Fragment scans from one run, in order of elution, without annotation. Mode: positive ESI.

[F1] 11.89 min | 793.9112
strong (>30%): 793.910
medium (5-30%): 744.879 745.206 745.540 745.881 746.216 763.565 791.552
weak (<5%): 208.143 292.182 293.220 313.219 342.752 389.250 453.309 496.363 525.884 540.370 561.376 605.923 626.436 677.481 681.238 692.266 710.493 736.253 738.533 741.798 745.633 750.337 750.895 754.538 768.544 769.536 788.525 791.249

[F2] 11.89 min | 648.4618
strong (>30%): 648.456
medium (5-30%): 99.089 108.091 215.033 233.178 311.143 322.219 373.249 409.285 410.291 415.952 424.793 432.291 437.228 460.321 467.317 481.031 482.344 509.852 519.340 532.851 534.384 540.385 577.402 584.193 591.916 641.951 643.785 644.946 645.214

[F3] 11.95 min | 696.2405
strong (>30%): 184.985 696.243
medium (5-30%): 167.112 217.096 255.073 300.177 302.185 330.226 348.721 357.000 373.258 403.265 403.765 410.270 421.255 424.788 429.962 438.803 460.316 464.462 499.019 503.363 504.840 565.376 606.427 634.096 642.539 659.967 665.959 668.470 682.799 692.118 693.493

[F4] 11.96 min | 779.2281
strong (>30%): 779.232
medium (5-30%): 96.933 179.132 228.829 233.188 313.209 373.253 409.267 431.300 437.289 438.308 438.807 467.837 473.191 505.347 517.356 525.855 547.377 549.372 553.395 576.973 583.416 635.984 696.250 696.502 724.560 725.545 728.530 729.989 745.205 747.589 759.563 759.899 764.249 776.427 777.082

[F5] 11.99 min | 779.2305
strong (>30%): 779.231
medium (5-30%): 117.095 157.115 179.113 208.148 215.161 313.217 351.749 358.251 371.232 373.246 374.237 380.255 402.776 437.320 447.324 458.317 459.319 460.345 467.323 490.343 496.332 506.359 525.372 547.381 576.414 605.427 621.433 642.467 740.258 743.784 762.683 775.518 776.063 777.552
weak (<5%): 158.982

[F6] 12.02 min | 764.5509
strong (>30%): 764.549
medium (5-30%): 157.109 206.158 304.267 323.052 331.229 343.239 371.246 380.759 400.791 407.077 437.203 437.835 438.302 467.322 467.831 525.372 525.885 530.980 533.861 584.405 652.435 679.483 725.049 739.606 744.859 745.201 745.544 745.872 746.228 747.396 759.565 761.012 761.538

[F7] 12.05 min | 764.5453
strong (>30%): 764.545
medium (5-30%): 157.108 313.209 371.246 409.275 447.308 525.869 554.380 583.401 583.914 611.943 743.771 745.203
weak (<5%): 87.051 90.052 107.091 136.115 138.128 175.138 186.134 351.726 380.780 389.262 496.346 496.837 525.385 554.882 612.929 670.970 696.231 698.490 719.531 730.267 743.527 762.033 762.856

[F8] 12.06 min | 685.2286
strong (>30%): 685.227
medium (5-30%): 166.094 215.159 224.135 328.713 333.205 343.231 366.254 397.933 418.805 435.307 438.311 447.116 461.293 485.328 490.321 496.848 497.376 503.347 511.354 518.708 538.032 540.379 542.047 548.369 584.396 627.438 637.441 643.933 648.461 663.470 664.469 670.487 672.792 677.818 681.740

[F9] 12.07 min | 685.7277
strong (>30%): 175.137 685.729
medium (5-30%): 177.129 193.014 213.023 221.024 313.158 395.250 410.272 421.930 433.280 461.321 465.322 465.652 474.319 483.310 518.365 526.355 531.943 533.362 534.840 540.374 541.342 547.388 554.881 561.861 568.871 575.391 619.559 620.430 642.429 648.095 650.151 671.496 681.751

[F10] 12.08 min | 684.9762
strong (>30%): 343.234 684.976
medium (5-30%): 117.097 157.133 336.205 337.230 361.910 373.729 381.257 388.770 395.268 395.750 395.786 413.197 449.986 460.305 468.817 488.314 488.683 488.824 496.347 496.852 512.347 553.879 583.929 671.450 681.725

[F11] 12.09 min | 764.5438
strong (>30%): 764.542
medium (5-30%): 496.340
weak (<5%): 115.083 117.095 313.201 351.236 371.248 380.250 380.753 389.261 409.271 409.778 438.299 438.801 447.307 467.316 496.847 505.351 525.366 525.863 554.382 555.892 579.168 679.861 729.265 733.766 737.520 738.500 744.304 745.872 748.736 759.918

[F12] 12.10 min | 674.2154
strong (>30%): 674.218
medium (5-30%): 103.076 164.970 169.058 278.195 309.110 349.209 359.738 365.218 374.239 393.254 396.260 401.015 405.248 406.944 408.277 409.281 410.275 426.286 431.286 454.980 482.319 484.013 492.663 511.352 513.687 527.380 528.024 535.354 537.343 570.730 584.413 598.453 640.439 642.992 671.221

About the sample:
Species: Mus musculus
Instrument: maXis
Time: day of treatment: d5
Method: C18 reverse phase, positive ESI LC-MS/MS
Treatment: 2FL in drinking water
Treatment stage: Treatment
Material: feces
Tags: Metabolomics
